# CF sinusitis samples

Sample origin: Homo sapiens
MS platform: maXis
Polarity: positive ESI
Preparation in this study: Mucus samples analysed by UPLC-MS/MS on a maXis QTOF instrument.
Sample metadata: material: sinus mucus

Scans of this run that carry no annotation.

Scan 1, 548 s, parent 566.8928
90.9801 124
104.1108 128
115.0769 138
129.0602 140
158.9640 418
208.8867 135
226.9516 999
227.9661 126
311.1516 128
414.8360 126

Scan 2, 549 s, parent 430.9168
158.9676 999
159.0399 197
163.0174 177
226.9535 478
227.9580 241
286.1767 185
291.0928 185
337.2078 205
429.1816 148
429.3218 257

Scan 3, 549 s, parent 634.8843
107.9635 158
129.9911 152
158.9642 497
184.1711 174
226.9541 999
308.3320 163
361.1995 155
371.1504 147
589.4703 174
591.2402 182

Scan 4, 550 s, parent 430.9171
90.9755 504
125.0059 706
158.9655 999
226.9496 422
266.9047 440
311.3077 486
321.2122 440
322.8658 467
339.2281 431
362.8580 495

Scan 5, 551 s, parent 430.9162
90.9763 267
140.9573 247
158.9645 999
159.9698 252
226.9539 346
278.9075 223
310.2851 198
323.2234 311
429.2517 311
429.3197 277

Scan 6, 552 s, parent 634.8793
135.0079 136
158.9656 283
226.9528 999
226.9960 120
254.0036 134
294.9492 110
362.9233 104
416.8734 128
461.1182 114
500.7881 110

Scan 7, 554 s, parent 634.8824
158.9626 294
160.9682 230
226.9525 999
227.9613 280
275.1577 253
385.2183 235
394.9189 276
438.5064 335
576.3147 267
598.4434 294

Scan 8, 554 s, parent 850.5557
184.0742 999
208.1338 151
226.9525 234
238.1523 207
264.2678 199
458.7920 167
677.7870 180
782.5685 436
783.5692 234
784.6078 207

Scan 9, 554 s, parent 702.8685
179.1231 120
184.0738 999
226.9530 526
237.1613 120
251.2610 133
253.1606 120
365.1413 133
495.8213 136
498.8349 131
534.2875 127

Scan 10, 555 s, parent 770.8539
158.9646 413
184.0751 999
226.9528 896
294.9551 554
362.9256 380
390.2068 402
413.2650 402
430.9137 912
768.5844 516
768.6318 581

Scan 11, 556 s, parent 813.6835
184.0744 999
185.0762 151
208.0012 340
605.5607 109
687.7820 102
751.5258 140
783.5562 104
809.5674 102
810.5980 124
811.6080 172

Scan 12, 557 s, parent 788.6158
161.1172 180
164.9236 177
184.0749 999
185.0784 481
186.1344 164
226.9542 255
605.5612 291
608.7861 198
784.4756 172
786.5895 226

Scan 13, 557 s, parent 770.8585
184.0742 999
226.9528 416
244.1634 177
294.9410 177
362.9333 257
414.2786 242
430.9152 259
607.7637 169
709.5108 299
711.5452 287

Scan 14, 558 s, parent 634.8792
151.1342 137
158.9668 248
226.9532 999
227.9579 145
366.8953 158
390.8605 148
439.3810 235
452.7799 148
495.3206 158
632.4679 140

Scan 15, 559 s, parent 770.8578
115.0747 230
123.0919 218
147.1073 202
148.1059 196
362.9325 273
430.9140 999
498.9047 202
577.8685 208
768.5474 260
768.5999 552

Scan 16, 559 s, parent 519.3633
120.0810 195
166.0862 197
174.0898 179
206.0648 202
252.0651 175
269.3194 169
322.8765 147
326.2884 999
327.2905 268
416.3553 181

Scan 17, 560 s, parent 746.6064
178.1151 325
184.0721 467
200.9514 330
336.9202 390
404.9123 360
445.2439 330
667.7931 335
743.5547 426
743.6051 380
746.6063 999

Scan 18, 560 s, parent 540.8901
123.1206 350
135.0059 339
176.1550 275
198.9322 292
200.9566 999
226.9587 339
228.9703 327
305.2261 461
363.2183 275
482.2748 345

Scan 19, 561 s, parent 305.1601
91.0562 999
92.0577 730
184.8821 346
212.2384 500
213.2498 871

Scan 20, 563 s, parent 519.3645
120.0789 259
206.0633 396
236.0684 247
252.0693 290
268.2999 498
300.8885 282
326.2894 999
327.2976 607
517.2649 259
519.3618 572

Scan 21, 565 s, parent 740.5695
159.0976 126
185.0824 142
217.1238 134
265.9639 132
352.8962 138
537.5204 112
621.3955 112
684.4990 146
738.5676 118
740.5665 999

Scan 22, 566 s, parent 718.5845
184.0760 999
362.9187 216
378.9175 207
398.8737 239
520.5155 175
538.5200 389
539.5206 304
540.5158 214
556.5262 334
557.5328 228

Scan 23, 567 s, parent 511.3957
132.1000 615
133.0908 516
140.1079 973
172.0808 536
197.1007 417
294.3197 999
352.3035 999
353.3043 715
354.3025 404
511.3996 609

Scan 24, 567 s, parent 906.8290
184.0765 204
362.9296 465
430.9193 999
431.9236 359
537.9371 228
633.1788 208
732.8026 232
746.2189 241
765.6765 224
768.5792 281

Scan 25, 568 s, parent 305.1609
91.0523 294
92.0558 349
114.1203 37
212.2375 600
213.2410 257
249.1110 116
272.1454 208
292.1191 245
305.1578 999

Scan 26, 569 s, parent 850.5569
134.9964 374
184.0778 999
226.9463 392
430.9274 515
469.2134 343
656.9652 429
721.5005 355
782.5814 613
784.5735 552
848.7629 398

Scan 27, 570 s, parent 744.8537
184.0728 879
226.9624 473
336.9298 466
343.8734 519
404.9151 999
470.9394 466
472.9075 766
658.8386 466
683.4970 679
742.5733 826

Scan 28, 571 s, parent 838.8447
226.9537 999
259.1487 369
294.9350 433
375.2296 347
421.3592 347
430.9182 930
498.8941 529
679.7521 385
768.5807 507
836.6699 438

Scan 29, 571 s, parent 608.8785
135.0058 216
154.9726 243
191.0677 209
200.9549 999
237.1521 216
336.9288 228
360.8818 228
429.8663 205
532.3480 232
607.3652 201

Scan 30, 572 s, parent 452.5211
191.0704 122
233.1116 125
253.1099 117
300.8919 125
337.2589 137
383.2774 157
384.2866 152
384.3126 137
411.2726 142
452.5207 999

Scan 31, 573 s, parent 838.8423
184.0753 563
226.9534 719
248.1695 308
362.9267 803
430.9200 999
441.3020 360
498.8947 276
776.6051 332
835.5602 392
835.6607 364

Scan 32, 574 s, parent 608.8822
158.9655 244
166.0989 252
200.9529 999
226.9620 358
265.0967 244
284.2654 260
304.9202 240
360.8931 268
576.4007 268
606.9023 244

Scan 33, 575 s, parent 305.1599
91.0551 457
151.8348 51
212.2403 999
213.2381 432
305.1574 432

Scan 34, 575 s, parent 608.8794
135.0040 402
145.1178 318
200.9567 999
201.9612 248
228.9643 239
266.9632 239
270.9801 296
336.9292 305
587.7128 270
606.3662 287

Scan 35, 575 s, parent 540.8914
135.0033 158
200.9133 170
200.9557 999
254.2732 184
306.3224 141
323.8714 153
338.8397 144
420.8691 176
480.8511 164
497.4401 144

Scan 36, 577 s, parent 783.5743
146.9835 647
176.7921 336
184.0739 831
226.9521 436
362.9279 389
442.2380 347
577.5189 368
723.4925 999
724.4915 657
783.5679 342

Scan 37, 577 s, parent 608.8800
200.9507 774
226.9547 999
249.1707 377
282.9604 430
336.9276 794
404.9168 404
406.9492 483
477.2748 423
495.4314 364
567.2396 364

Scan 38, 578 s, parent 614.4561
146.9797 424
158.9646 979
226.9541 509
277.1818 431
409.3082 666
410.3187 542
507.7823 503
555.3763 999
556.3821 673
557.4023 490

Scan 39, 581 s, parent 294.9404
90.9783 512
90.9934 162
123.0455 529
135.0843 51
158.9662 999
222.1259 299

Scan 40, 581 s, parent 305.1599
191.1255 295
212.2430 410
213.2410 320
218.1544 435
240.1373 295
248.1319 416
271.2104 327
305.1602 999

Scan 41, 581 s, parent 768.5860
153.1299 281
184.0724 384
226.9514 999
362.9312 574
430.9182 309
638.4590 225
697.5329 317
698.5411 352
709.5199 233
768.5850 376

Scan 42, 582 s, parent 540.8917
135.0010 519
164.9339 232
197.9758 278
200.9520 999
221.9895 312
242.9334 219
381.1861 223
502.4955 202
538.6296 261
539.3192 295

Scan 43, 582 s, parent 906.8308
226.9497 601
362.9240 695
430.9162 869
566.8907 999
634.8819 615
648.7527 528
794.6815 456
826.2781 449
841.6808 478
842.9574 565

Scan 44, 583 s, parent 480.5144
180.0833 171
184.0712 140
216.1835 137
230.9289 250
240.9130 140
278.8676 127
343.1320 140
438.2251 135
449.2675 127
480.5181 999

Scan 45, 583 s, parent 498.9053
158.9655 999
226.9542 520
254.2764 120
301.8973 128
322.8654 166
323.8606 118
340.3032 203
341.3059 116
403.1801 122
408.3677 118

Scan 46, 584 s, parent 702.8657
132.9921 104
158.9610 102
184.0750 197
184.1090 94
223.1385 94
226.9514 999
227.9565 218
294.9412 102
362.9287 130
640.4636 92

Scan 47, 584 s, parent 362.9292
90.9744 206
158.9634 999
226.9610 346
232.0584 131
243.0606 226
256.0981 30
269.3030 296
359.8844 90
361.2751 286

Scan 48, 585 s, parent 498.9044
158.9646 999
159.9724 135
160.9732 187
162.0482 153
193.0839 133
226.9518 424
230.9289 144
300.8875 122
314.2062 138
410.1956 120

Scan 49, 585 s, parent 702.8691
124.0520 101
150.1269 147
184.0765 278
226.9531 999
239.1422 111
276.9367 95
294.9486 103
362.9286 236
363.9317 145
700.5723 94

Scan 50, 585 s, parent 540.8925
135.0009 338
174.9631 286
200.9520 999
226.9532 302
263.1270 239
266.8981 245
270.9811 328
497.2404 255
538.6148 276
539.3320 302

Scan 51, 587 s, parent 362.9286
90.9738 349
112.0757 302
158.9653 690
159.9648 731
226.9510 999
228.9161 389
232.0685 389
240.1404 342
300.8850 295
361.1616 315

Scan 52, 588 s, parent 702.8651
158.9637 316
184.0724 202
213.1103 104
226.9534 999
294.9424 202
362.9350 481
421.3592 104
569.2986 107
642.4924 106
698.9756 117

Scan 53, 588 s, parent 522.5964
165.0617 205
200.9595 246
269.9501 254
282.3079 332
283.1077 213
366.9029 201
385.3081 307
481.5146 221
520.3217 209
522.6000 999

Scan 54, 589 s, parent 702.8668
158.9671 183
184.0733 251
226.9528 999
264.2712 221
271.1515 93
362.9230 359
430.9161 124
520.5234 93
682.5646 150
683.5867 111

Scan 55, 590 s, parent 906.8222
158.9646 351
184.0722 420
226.9541 531
227.9626 351
362.9262 521
430.9150 999
431.9093 452
498.9048 584
566.8908 521
634.8593 441

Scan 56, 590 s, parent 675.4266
135.0033 53
184.0751 777
184.1036 48
185.0781 85
200.9518 131
226.9505 144
265.9662 133
336.9249 111
585.5292 48
675.4241 999

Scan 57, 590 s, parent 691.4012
200.9505 132
216.9274 237
226.9515 245
227.9535 158
420.9099 105
430.9191 103
449.2380 108
487.3888 100
678.8235 111
691.4003 999

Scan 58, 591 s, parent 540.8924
158.9628 357
200.9527 999
201.9584 424
322.3474 690
363.3073 385
380.3382 587
382.3565 278
436.4294 377
522.4027 254
538.6137 266

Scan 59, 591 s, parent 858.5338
158.9671 81
184.0747 303
200.9866 72
226.9573 131
447.9313 71
722.5562 999
723.5635 392
724.5609 190
725.5662 77
745.5666 74

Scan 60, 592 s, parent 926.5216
226.9506 534
722.5583 999
723.5630 759
724.5653 193
724.5740 209
744.5364 141
745.5453 213
922.0139 189
923.0214 352
924.0236 141

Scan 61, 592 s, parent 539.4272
113.0618 177
200.9545 999
226.9522 352
264.2737 286
282.2839 233
283.2885 221
380.3365 305
505.3008 196
536.6170 750
537.6182 579

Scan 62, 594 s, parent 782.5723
146.9828 554
181.0809 513
184.0737 602
375.8852 465
534.8627 540
599.5239 972
634.8726 452
723.4866 678
780.5244 493
782.5768 999

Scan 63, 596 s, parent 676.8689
135.9113 130
158.9632 135
184.0745 999
185.0752 147
200.9532 856
201.9584 145
226.9528 345
336.9319 219
405.3088 141
673.9324 143

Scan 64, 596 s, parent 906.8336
226.9552 601
264.2839 278
294.9368 402
362.9262 999
381.2987 338
430.9160 731
498.9043 796
566.8945 550
639.8014 338
784.2805 301

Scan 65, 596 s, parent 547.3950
166.0897 870
174.0920 686
252.0703 693
296.3356 870
298.9308 469
354.3241 999
355.3198 557
382.3152 415
413.1514 408
444.3833 714

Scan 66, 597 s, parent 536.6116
129.9888 99
135.0033 105
158.9671 99
198.9575 141
200.9471 107
233.9236 117
242.9179 99
298.3461 105
308.9124 105
536.6147 999

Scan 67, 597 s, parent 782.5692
146.9854 428
158.9654 675
226.9537 571
286.9717 480
318.3224 435
534.8524 460
674.7282 422
675.2711 460
724.5346 571
782.5667 999

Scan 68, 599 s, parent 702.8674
158.9605 76
180.1047 74
184.0728 139
226.9523 999
227.9586 189
227.9836 80
264.2720 118
294.9401 129
328.2124 76
362.9273 519

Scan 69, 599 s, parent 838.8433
115.1110 148
184.0728 207
226.9526 437
263.8247 161
294.9372 377
362.9286 730
430.9173 999
498.9084 172
640.4509 163
836.6939 172

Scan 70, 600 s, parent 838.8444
120.9681 251
208.1338 235
226.9526 999
279.0305 247
362.9268 764
363.9279 343
430.9164 999
498.8986 432
732.2369 251
768.5816 417

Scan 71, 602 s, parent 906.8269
226.9551 762
279.1302 220
313.2932 244
362.9290 625
430.9157 999
466.5272 230
498.9079 536
500.8771 206
566.8965 391
668.8015 240

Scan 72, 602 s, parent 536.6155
129.9889 265
140.1056 164
172.0767 156
247.0953 164
265.2587 156
351.1897 180
380.3365 409
396.8869 177
436.4126 180
536.6161 999

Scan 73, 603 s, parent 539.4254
135.0047 250
158.9650 235
172.0796 290
200.9518 999
226.9532 217
380.3368 692
381.3415 263
536.6125 470
537.6202 283
539.4247 336

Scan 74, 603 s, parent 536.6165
128.9594 163
158.9646 163
172.0785 254
197.9723 148
226.9516 168
240.0633 158
275.1676 170
363.3075 266
380.3356 617
536.6113 999

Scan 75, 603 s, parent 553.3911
158.9660 297
233.1541 206
299.2715 219
313.1797 999
314.1840 190
384.3165 203
550.6271 677
551.3577 248
551.6327 374
553.3923 419

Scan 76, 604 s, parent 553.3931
149.0933 194
200.9528 229
216.9233 257
313.1811 999
484.2698 194
518.3442 241
550.6361 426
551.3380 222
551.6385 655
553.3911 382

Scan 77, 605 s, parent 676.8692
184.0756 999
200.9536 516
226.9524 178
245.1034 132
265.9662 132
270.9763 239
336.9313 435
402.0739 127
521.2297 138
610.4160 169

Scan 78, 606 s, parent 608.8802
124.0410 115
132.9898 107
150.1303 115
200.9527 999
226.9483 182
243.9426 125
262.0522 107
269.3063 107
406.8328 117
605.4452 135

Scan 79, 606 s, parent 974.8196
134.9964 492
226.9524 999
227.9565 645
430.9132 815
548.0793 461
565.3026 461
566.8924 592
566.8992 792
685.2685 492
829.2498 500

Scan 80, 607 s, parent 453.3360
162.9412 220
187.0371 999
187.0724 239
188.0481 212
205.0427 276
277.1023 291
300.8954 220
385.3001 391
411.3145 365
433.2150 231

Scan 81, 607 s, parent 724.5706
109.0768 169
179.1151 164
226.9552 180
230.1584 186
453.3009 128
480.3318 125
570.8666 160
685.4457 242
686.4392 143
724.5725 999

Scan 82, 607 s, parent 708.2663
135.0010 124
159.1327 131
216.9274 131
232.9171 135
321.9580 124
391.8652 140
520.8166 153
667.2411 999
668.2495 317
670.2321 182

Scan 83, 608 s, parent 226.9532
90.9744 400
128.1416 999
129.0670 438
148.1156 400
158.9696 446
166.0706 522
182.0796 461
187.1256 446
208.1165 407
213.1538 446

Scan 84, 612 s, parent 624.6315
200.9527 300
216.9241 631
226.9504 740
227.9655 289
230.9259 243
311.0006 243
311.3005 463
340.3575 376
591.8936 228
624.6340 999

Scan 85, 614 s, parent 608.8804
200.9532 999
217.1238 115
221.1481 110
226.9462 211
240.1774 125
270.9774 304
353.1729 127
555.8972 113
570.9285 111
606.5475 170

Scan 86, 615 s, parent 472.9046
135.0043 440
175.0262 228
200.9528 999
220.9144 216
230.9319 220
298.9170 220
327.1892 216
360.1902 207
368.3491 203
471.3473 435

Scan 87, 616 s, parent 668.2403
158.9658 244
195.1525 159
226.9493 159
239.1360 201
325.1405 182
362.9349 236
430.9100 199
532.4681 999
533.4697 352
666.7219 213

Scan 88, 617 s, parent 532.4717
200.9584 79
226.9569 161
259.1295 83
262.9075 87
315.1241 72
322.8586 85
335.1424 87
529.4185 83
529.8162 70
532.4725 999

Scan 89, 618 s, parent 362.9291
90.9782 264
95.0859 208
150.1303 208
157.9874 225
158.9644 999
161.0591 203
215.1080 320
226.9577 229
301.8939 316
347.1659 255

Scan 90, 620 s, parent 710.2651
158.9645 61
173.0754 58
667.2424 999
668.2430 676
669.2376 623
670.2421 365
671.2726 57
685.2648 58
708.2801 107
710.2568 67

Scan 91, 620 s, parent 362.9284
123.1140 172
142.9586 280
158.9660 999
189.0565 244
215.0292 203
226.9489 620
230.0587 289
240.0541 217
300.8850 149
361.2410 221

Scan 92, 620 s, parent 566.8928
158.9659 600
226.9518 999
256.9555 75
284.2876 158
294.9344 109
311.2042 79
312.3252 105
314.3367 91
549.4220 80
563.8555 78

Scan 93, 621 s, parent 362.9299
90.9769 999
158.9653 877
165.0923 427
179.0725 496
205.1242 358
226.9517 587
230.0621 412
232.0462 343
263.1689 366
288.1698 389

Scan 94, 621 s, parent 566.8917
158.9653 634
159.9698 86
217.1150 95
226.9524 999
227.9549 104
228.9572 116
263.2593 85
273.1476 82
282.3231 99
526.2217 115

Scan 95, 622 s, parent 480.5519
189.0182 38
240.9213 35
256.2928 88
276.9466 43
298.8826 41
373.1967 49
413.2713 39
478.5539 42
478.7556 53
480.5524 999

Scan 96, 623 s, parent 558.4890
158.9632 511
218.9226 217
226.9530 501
230.9289 271
298.9204 179
308.9140 191
312.8753 191
386.1876 201
492.5341 233
558.4891 999

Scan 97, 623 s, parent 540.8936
135.0032 362
200.9538 999
202.9750 134
226.9526 260
265.9585 220
270.9828 181
286.2776 156
468.1836 138
537.6123 188
538.6116 204

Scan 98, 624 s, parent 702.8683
158.9650 106
159.0448 59
165.0872 58
226.9530 999
280.2618 63
294.9397 193
362.9282 110
430.9101 226
439.1546 63
499.3728 66

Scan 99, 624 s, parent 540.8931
129.9813 119
135.0045 215
158.9707 121
200.9543 999
226.9532 191
263.1463 119
282.3180 139
285.0331 152
313.8676 134
339.1254 132

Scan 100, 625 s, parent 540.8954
132.9944 311
136.0018 248
158.9607 441
193.0839 277
200.9549 999
202.9892 235
226.9517 365
262.2491 235
294.9526 323
497.2137 248
